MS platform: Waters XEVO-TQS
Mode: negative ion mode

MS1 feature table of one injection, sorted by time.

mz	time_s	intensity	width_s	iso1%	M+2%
498.823	609	1.5e6	13	-	-
269.074	609	1.3e6	34	-	-
137.960	609	8.9e5	16	-	-
76.753	611	1.5e6	16	-	-
452.478	611	1.3e6	40	-	-
293.209	614	1.5e6	84	-	-
498.311	614	1.3e6	11	-	-
325.089	614	1.1e6	29	-	-
253.005	614	1.1e6	32	-	-
77.265	614	1.0e6	11	-	-
338.789	614	1.0e6	18	-	-
185.080	617	1.7e6	21	-	-
76.625	617	1.6e6	16	-	-
284.438	617	1.6e6	29	-	-
184.824	617	1.6e6	34	-	-
269.266	617	1.5e6	18	-	-
325.025	617	1.4e6	18	-	-
136.744	617	1.2e6	21	-	-
141.289	617	1.1e6	26	-	-
367.211	617	1.1e6	24	-	-
136.168	617	1.1e6	16	-	-
269.202	619	1.6e6	16	-	-
293.145	619	1.6e6	29	-	-
185.208	619	1.5e6	24	-	-
252.813	619	1.4e6	47	-	-
240.970	619	1.4e6	47	-	-
114.848	619	1.2e6	40	-	-
632.284	619	1.2e6	29	-	-
499.143	622	1.5e6	24	-	-
136.936	622	1.4e6	34	-	-
233.031	622	1.4e6	24	-	-
226.950	622	1.4e6	61	-	-
227.014	622	1.4e6	42	-	-
136.808	622	1.1e6	45	-	-
632.476	625	1.4e6	18	-	-
226.886	625	1.3e6	58	-	-
424.952	625	1.0e6	16	-	-
339.301	625	9.5e5	37	-	-
576.404	625	9.3e5	24	-	-
421.176	627	1.7e6	40	-	-
157.039	627	1.2e6	50	-	-
422.008	627	1.1e6	29	-	-
240.778	627	9.0e5	18	-	-
325.153	630	1.6e6	16	-	-
267.346	630	1.2e6	32	-	-
136.872	630	1.1e6	21	-	-
276.692	632	1.3e6	34	-	-
479.555	632	1.2e6	63	-	-
154.606	632	1.1e6	13	-	-
281.045	635	1.6e6	29	-	-
281.237	635	1.4e6	24	-	-
311.133	638	1.6e6	32	-	-
135.719	638	1.5e6	63	-	-
284.502	638	1.5e6	47	-	-
137.128	638	1.2e6	29	-	-
353.256	638	1.1e6	32	-	-
240.842	640	1.6e6	24	-	-
168.819	640	1.5e6	11	-	-
92.695	640	1.3e6	55	-	-
277.204	640	1.0e6	24	-	-
227.078	643	1.6e6	58	-	-
268.882	643	1.6e6	61	-	-
269.138	643	1.6e6	148	-	-
169.011	643	1.6e6	50	-	-
452.414	643	1.5e6	45	-	-
367.083	643	1.4e6	37	-	-
196.796	643	1.1e6	21	-	-
293.017	646	1.6e6	74	-	-
92.888	646	1.6e6	100	-	-
135.783	646	1.6e6	26	-	-
499.207	646	1.4e6	34	-	-
76.625	646	9.9e5	16	-	-
88.982	646	8.5e5	32	-	-
154.926	648	1.6e6	42	-	-
227.142	648	1.5e6	34	-	-
268.626	648	1.4e6	21	-	-
339.237	651	1.5e6	29	-	-
367.147	654	1.5e6	37	-	-
252.941	654	1.3e6	21	-	-
196.924	654	1.1e6	16	-	-
266.449	654	1.1e6	18	-	-
422.328	654	1.1e6	53	-	-
451.902	656	1.6e6	40	-	-
240.906	656	1.4e6	24	-	-
156.975	656	1.4e6	24	-	-
311.070	656	1.4e6	16	-	-
59.402	656	1.2e6	18	-	-
269.010	656	1.2e6	18	-	-
452.158	656	1.1e6	13	-	-
265.361	659	1.7e6	90	-	-
339.301	659	1.4e6	18	-	-
632.540	659	1.2e6	21	-	-
118.561	659	1.2e6	29	-	-
184.952	659	1.2e6	29	-	-
266.513	659	1.1e6	26	-	-
135.655	661	1.7e6	24	-	-
479.363	661	1.7e6	105	-	-
422.456	661	1.1e6	16	-	-
274.836	664	1.5e6	21	-	-
452.222	664	1.3e6	13	-	-
311.198	664	1.2e6	34	-	-
576.340	664	1.2e6	66	-	-
296.922	664	1.1e6	26	-	-
180.471	669	1.5e6	66	-	-
136.232	669	1.5e6	24	-	-
169.011	669	1.4e6	34	-	-
240.970	672	1.6e6	21	-	-
76.881	672	1.4e6	21	-	-
173.236	675	1.5e6	21	-	-
422.584	675	1.2e6	24	-	-
293.401	675	9.9e5	11	-	-
265.425	677	1.6e6	74	-	-
92.631	677	1.3e6	26	-	-
241.162	677	1.2e6	53	-	-
156.783	680	1.7e6	21	-	-
267.218	680	1.3e6	18	-	-
137.128	682	1.6e6	21	-	-
284.438	682	1.4e6	45	-	-
94.488	682	1.3e6	40	-	-
136.872	682	1.3e6	18	-	-
136.936	682	9.5e5	21	-	-
227.206	682	9.3e5	13	-	-
311.262	685	1.6e6	16	-	-
197.052	685	1.4e6	16	-	-
92.567	685	1.3e6	66	-	-
241.226	685	1.2e6	29	-	-
480.131	685	1.0e6	26	-	-
62.347	688	1.5e6	24	-	-
451.966	688	1.2e6	37	-	-
425.080	690	1.2e6	21	-	-
115.232	690	1.1e6	24	-	-
293.209	693	1.5e6	32	-	-
241.098	693	1.1e6	16	-	-
135.847	696	1.6e6	32	-	-
268.690	696	1.3e6	66	-	-
199.101	696	1.3e6	18	-	-
77.009	696	1.2e6	24	-	-
452.158	696	1.0e6	29	-	-
93.336	698	1.7e6	16	-	-
146.987	698	1.5e6	32	-	-
185.016	698	1.2e6	18	-	-
137.192	698	1.2e6	71	-	-
256.526	698	1.2e6	26	-	-
118.561	698	1.1e6	18	-	-
156.975	698	9.2e5	18	-	-
240.778	698	7.5e5	21	-	-
136.808	701	1.5e6	42	-	-
241.290	701	1.3e6	13	-	-
138.024	701	1.2e6	45	-	-
174.901	701	8.2e5	18	-	-
156.911	704	1.5e6	21	-	-
479.555	704	1.3e6	21	-	-
114.592	704	1.1e6	13	-	-
325.153	704	1.0e6	29	-	-
299.098	706	1.6e6	42	-	-
227.078	706	1.4e6	18	-	-
367.147	706	1.2e6	29	-	-
146.859	706	1.2e6	21	-	-
451.710	706	1.2e6	26	-	-
201.022	706	1.2e6	21	-	-
452.350	706	1.1e6	11	-	-
123.939	706	1.0e6	13	-	-
146.731	709	1.7e6	40	-	-
266.577	709	1.7e6	124	-	-
151.597	709	1.3e6	37	-	-
157.039	711	1.6e6	40	-	-
116.961	711	1.2e6	21	-	-
576.532	711	1.1e6	26	-	-
173.236	711	9.0e5	24	-	-
451.774	714	1.6e6	40	-	-
123.811	714	1.5e6	37	-	-
217.859	714	1.4e6	90	-	-
95.064	714	1.3e6	18	-	-
181.111	714	1.2e6	16	-	-
174.837	714	1.0e6	34	-	-
293.273	714	9.9e5	37	-	-
147.051	717	1.6e6	32	-	-
200.765	717	1.5e6	37	-	-
196.924	717	1.4e6	18	-	-
147.115	717	1.3e6	47	-	-
632.604	719	1.4e6	13	-	-
171.060	719	1.3e6	16	-	-
267.218	722	1.5e6	34	-	-
169.203	722	1.4e6	37	-	-
227.014	722	1.4e6	42	-	-
367.083	722	1.4e6	16	-	-
116.897	722	1.3e6	37	-	-
170.996	722	1.2e6	32	-	-
311.070	722	1.2e6	40	-	-
217.795	725	1.7e6	42	-	-
200.829	725	1.5e6	37	-	-
292.953	725	1.4e6	50	-	-
217.731	725	1.3e6	13	-	-
264.785	725	1.2e6	29	-	-
479.619	725	1.2e6	18	-	-
135.719	725	1.1e6	16	-	-
265.361	727	1.5e6	69	-	-
240.842	727	1.1e6	18	-	-
253.261	727	8.9e5	26	-	-
274.708	727	8.8e5	16	-	-
201.278	730	1.5e6	42	-	-
310.941	730	1.3e6	37	-	-
201.214	730	1.3e6	40	-	-
256.526	730	1.2e6	29	-	-
164.722	730	1.1e6	21	-	-
168.755	733	1.6e6	37	-	-
136.936	733	1.5e6	61	-	-
479.683	733	1.2e6	13	-	-
451.710	733	1.1e6	26	-	-
264.657	735	1.5e6	37	-	-
114.656	735	1.4e6	18	-	-
156.655	735	1.3e6	37	-	-
338.661	735	1.1e6	21	-	-
240.970	735	9.9e5	26	-	-
632.668	738	1.4e6	37	-	-
168.499	738	1.4e6	32	-	-
147.179	738	1.2e6	74	-	-
170.932	740	1.6e6	34	-	-
172.724	740	1.6e6	16	-	-
181.239	740	1.4e6	21	-	-
264.593	740	1.3e6	13	-	-
135.783	743	1.6e6	84	-	-
268.946	743	1.6e6	18	-	-
479.555	743	1.5e6	24	-	-
172.596	743	1.4e6	29	-	-
184.824	743	1.3e6	21	-	-
632.540	743	1.2e6	32	-	-
266.961	746	1.7e6	66	-	-
88.982	746	1.4e6	26	-	-
256.590	746	1.2e6	18	-	-
632.412	746	9.7e5	24	-	-
156.591	746	8.6e5	26	-	-
171.252	746	8.6e5	16	-	-
156.911	748	1.6e6	34	-	-
265.169	748	1.5e6	29	-	-
174.581	748	1.5e6	16	-	-
217.539	748	1.4e6	21	-	-
452.030	748	1.2e6	24	-	-
421.752	748	9.9e5	53	-	-
248.908	748	8.9e5	26	-	-
174.965	751	1.5e6	34	-	-
338.853	751	1.4e6	16	-	-
268.626	751	1.3e6	21	-	-
274.964	754	1.7e6	45	-	-
157.167	754	1.5e6	61	-	-
151.661	754	1.4e6	32	-	-
158.639	754	1.3e6	18	-	-
324.769	754	1.3e6	26	-	-
422.264	754	1.2e6	32	-	-
293.081	754	1.1e6	21	-	-
137.128	756	1.7e6	61	-	-
136.680	756	1.7e6	76	-	-
172.468	756	1.4e6	40	-	-
367.019	756	1.3e6	16	-	-
220.996	756	1.2e6	21	-	-
136.168	759	1.6e6	29	-	-
200.765	759	1.4e6	21	-	-
241.226	759	1.3e6	34	-	-
123.747	759	1.2e6	34	-	-
170.548	759	9.2e5	24	-	-
157.231	762	1.6e6	18	-	-
89.046	762	1.5e6	66	-	-
264.721	762	1.5e6	90	-	-
284.438	762	1.3e6	13	-	-
383.151	762	1.2e6	26	-	-
219.139	762	1.2e6	16	-	-
366.827	762	1.1e6	29	-	-
218.243	762	9.7e5	18	-	-
217.987	764	1.4e6	63	-	-
119.009	764	1.3e6	40	-	-
114.592	764	1.3e6	40	-	-
274.644	764	1.3e6	24	-	-
171.060	764	1.1e6	26	-	-
171.188	767	1.6e6	61	-	-
173.108	767	1.6e6	37	-	-
298.842	767	1.4e6	18	-	-
256.526	767	1.2e6	11	-	-
89.110	767	1.2e6	24	-	-
157.039	769	1.2e6	18	-	-
93.336	769	1.2e6	11	-	-
147.308	769	1.1e6	18	-	-
254.542	769	1.0e6	32	-	-
136.040	769	1.0e6	24	-	-
117.153	772	1.7e6	55	-	-
116.769	772	1.7e6	21	-	-
115.168	772	1.5e6	42	-	-
136.872	772	1.4e6	42	-	-
269.010	772	1.2e6	32	-	-
293.145	772	1.2e6	34	-	-
138.088	772	1.1e6	47	-	-
196.988	772	1.1e6	24	-	-
157.103	772	9.3e5	74	-	-
168.435	775	1.5e6	26	-	-
226.950	775	1.5e6	26	-	-
632.284	775	1.5e6	40	-	-
168.499	775	7.1e5	21	-	-
118.881	777	1.5e6	42	-	-
268.946	777	1.1e6	24	-	-
125.988	780	1.5e6	32	-	-
171.892	780	1.5e6	37	-	-
123.811	780	1.3e6	24	-	-
268.690	780	1.3e6	21	-	-
164.786	780	1.1e6	42	-	-
157.295	780	1.1e6	24	-	-
165.234	780	1.0e6	32	-	-
172.084	783	1.6e6	24	-	-
631.900	783	8.8e5	24	-	-
690.979	785	1.7e6	50	-	-
137.832	785	1.4e6	40	-	-
227.078	788	1.6e6	21	-	-
89.302	788	1.4e6	45	-	-
156.847	788	1.4e6	29	-	-
118.753	788	1.3e6	18	-	-
173.172	788	1.3e6	55	-	-
268.754	788	1.2e6	21	-	-
451.710	788	8.9e5	29	-	-
146.859	791	1.5e6	69	-	-
293.017	791	1.2e6	63	-	-
119.073	791	1.1e6	16	-	-
298.906	793	1.7e6	37	-	-
339.109	793	1.5e6	16	-	-
265.169	793	1.5e6	84	-	-
116.833	793	1.4e6	53	-	-
172.404	793	1.3e6	32	-	-
256.590	793	1.2e6	29	-	-
632.092	793	9.7e5	24	-	-
266.513	793	8.6e5	32	-	-
88.982	796	1.4e6	47	-	-
498.247	798	1.6e6	79	-	-
158.768	798	1.4e6	37	-	-
135.655	798	1.2e6	47	-	-
256.526	801	1.5e6	90	-	-
227.334	801	1.2e6	18	-	-
136.104	801	1.1e6	29	-	-
174.581	801	9.4e5	37	-	-
118.881	801	8.3e5	11	-	-
299.226	804	1.4e6	40	-	-
136.168	804	1.4e6	45	-	-
156.911	804	1.2e6	18	-	-
116.961	804	1.0e6	66	-	-
311.133	804	9.3e5	37	-	-
449.533	806	1.2e6	37	-	-
173.108	809	1.7e6	71	-	-
118.945	809	1.6e6	24	-	-
265.233	809	1.6e6	45	-	-
479.555	809	1.2e6	37	-	-
168.499	809	1.1e6	32	-	-
451.774	812	1.6e6	40	-	-
268.882	812	1.5e6	34	-	-
268.946	812	1.4e6	24	-	-
168.435	812	1.1e6	21	-	-
253.069	812	1.1e6	26	-	-
292.953	812	1.0e6	24	-	-
95.128	812	9.3e5	29	-	-
119.137	814	1.5e6	79	-	-
181.047	814	1.3e6	24	-	-
268.754	814	1.3e6	18	-	-
201.150	814	1.1e6	26	-	-
201.022	814	1.1e6	21	-	-
241.226	814	9.5e5	24	-	-
200.829	817	1.5e6	16	-	-
284.438	817	1.5e6	29	-	-
227.014	817	1.5e6	40	-	-
172.148	817	1.2e6	21	-	-
284.566	817	1.1e6	21	-	-
292.697	819	1.7e6	29	-	-
62.347	819	1.3e6	84	-	-
452.350	819	1.3e6	21	-	-
284.246	819	1.2e6	18	-	-
576.020	822	1.7e6	18	-	-
201.086	822	1.4e6	42	-	-
119.009	822	1.2e6	16	-	-
367.083	822	1.1e6	21	-	-
298.906	822	1.1e6	16	-	-
248.908	822	8.6e5	21	-	-
499.207	825	1.4e6	18	-	-
196.988	825	1.4e6	18	-	-
284.502	825	1.3e6	61	-	-
274.836	825	1.1e6	18	-	-
241.034	827	1.4e6	24	-	-
252.941	827	1.2e6	18	-	-
138.088	827	1.1e6	29	-	-
266.641	827	1.0e6	26	-	-
293.337	827	9.3e5	18	-	-
171.060	830	1.6e6	61	-	-
137.192	830	1.4e6	29	-	-
217.475	830	1.4e6	47	-	-
114.656	830	1.2e6	84	-	-
157.231	833	1.6e6	50	-	-
136.680	833	1.6e6	13	-	-
366.955	833	1.5e6	50	-	-
164.593	833	1.4e6	58	-	-
135.911	833	1.4e6	34	-	-
137.320	833	1.3e6	13	-	-
499.271	833	1.3e6	24	-	-
269.330	835	1.1e6	50	-	-
180.471	838	1.6e6	26	-	-
227.142	838	1.5e6	29	-	-
576.212	838	1.5e6	29	-	-
267.089	838	1.3e6	13	-	-
